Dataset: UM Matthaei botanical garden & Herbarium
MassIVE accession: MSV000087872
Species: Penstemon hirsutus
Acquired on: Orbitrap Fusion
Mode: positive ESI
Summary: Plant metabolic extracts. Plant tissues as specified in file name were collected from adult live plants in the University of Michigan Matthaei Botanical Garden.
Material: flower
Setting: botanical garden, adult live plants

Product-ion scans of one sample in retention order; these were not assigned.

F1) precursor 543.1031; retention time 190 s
(98.976, 53),(177.007, 66),(201.006, 64),(219.018, 396),(237.028, 253),(334.300, 91),(334.338, 109),(363.062, 198),(381.048, 413),(399.060, 999),(425.954, 46),(543.096, 200)

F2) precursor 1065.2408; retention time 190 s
(219.018, 228),(237.028, 115),(381.049, 486),(399.060, 999),(417.070, 47),(543.103, 71),(561.093, 233),(723.143, 430)

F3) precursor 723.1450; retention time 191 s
(143.002, 45),(161.012, 56),(201.007, 65),(219.018, 336),(237.028, 283),(297.029, 45),(333.029, 77),(381.049, 502),(399.060, 999),(543.103, 41),(561.092, 75)

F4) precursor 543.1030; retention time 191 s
(143.001, 42),(158.997, 52),(201.008, 85),(219.018, 325),(237.028, 221),(297.028, 40),(333.026, 50),(334.318, 44),(363.063, 128),(381.048, 401),(399.060, 999),(543.102, 280)

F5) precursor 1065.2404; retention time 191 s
(219.018, 155),(237.029, 123),(381.049, 368),(399.060, 999),(543.104, 75),(561.092, 169),(723.145, 413)

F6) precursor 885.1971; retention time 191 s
(82.914, 48),(120.049, 44),(146.017, 46),(158.997, 80),(164.841, 40),(170.825, 43),(177.008, 45),(185.012, 88),(201.007, 103),(219.018, 285),(237.029, 149),(245.033, 56),(278.074, 50),(297.028, 61),(303.038, 68),(334.290, 77),(334.325, 98),(334.359, 55),(363.060, 175),(381.046, 307),(393.931, 45),(399.061, 893),(543.103, 999),(561.102, 144),(723.144, 91),(746.219, 73)

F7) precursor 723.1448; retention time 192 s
(142.999, 40),(161.010, 48),(201.007, 63),(219.018, 328),(237.028, 266),(255.017, 45),(297.028, 43),(333.028, 70),(363.033, 41),(381.049, 441),(399.060, 999),(543.102, 64),(561.092, 64)

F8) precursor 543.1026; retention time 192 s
(143.002, 48),(158.997, 82),(161.012, 42),(177.008, 53),(185.012, 43),(201.007, 64),(219.018, 352),(237.029, 258),(297.029, 74),(363.064, 172),(381.048, 393),(399.060, 999),(543.102, 359)

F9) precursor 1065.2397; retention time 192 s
(201.008, 47),(219.018, 176),(237.028, 132),(381.049, 345),(399.060, 999),(543.104, 87),(561.090, 189),(723.144, 433)

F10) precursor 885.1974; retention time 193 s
(158.997, 42),(219.017, 282),(237.029, 146),(245.034, 46),(297.028, 98),(303.040, 73),(334.292, 48),(334.325, 79),(363.060, 132),(381.047, 306),(399.060, 698),(399.110, 44),(543.103, 999),(561.102, 151),(600.913, 56),(723.146, 85),(746.194, 44),(754.150, 45),(792.682, 45)

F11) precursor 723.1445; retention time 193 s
(143.000, 41),(161.010, 41),(201.007, 68),(219.018, 334),(237.028, 248),(273.028, 47),(297.029, 46),(333.028, 67),(363.034, 41),(381.049, 464),(399.060, 999),(543.103, 74),(561.092, 75)

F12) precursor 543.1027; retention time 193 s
(143.001, 45),(158.997, 84),(177.008, 42),(201.007, 65),(219.018, 353),(237.028, 261),(297.028, 47),(333.028, 64),(363.065, 149),(381.048, 457),(399.060, 999),(543.102, 305)
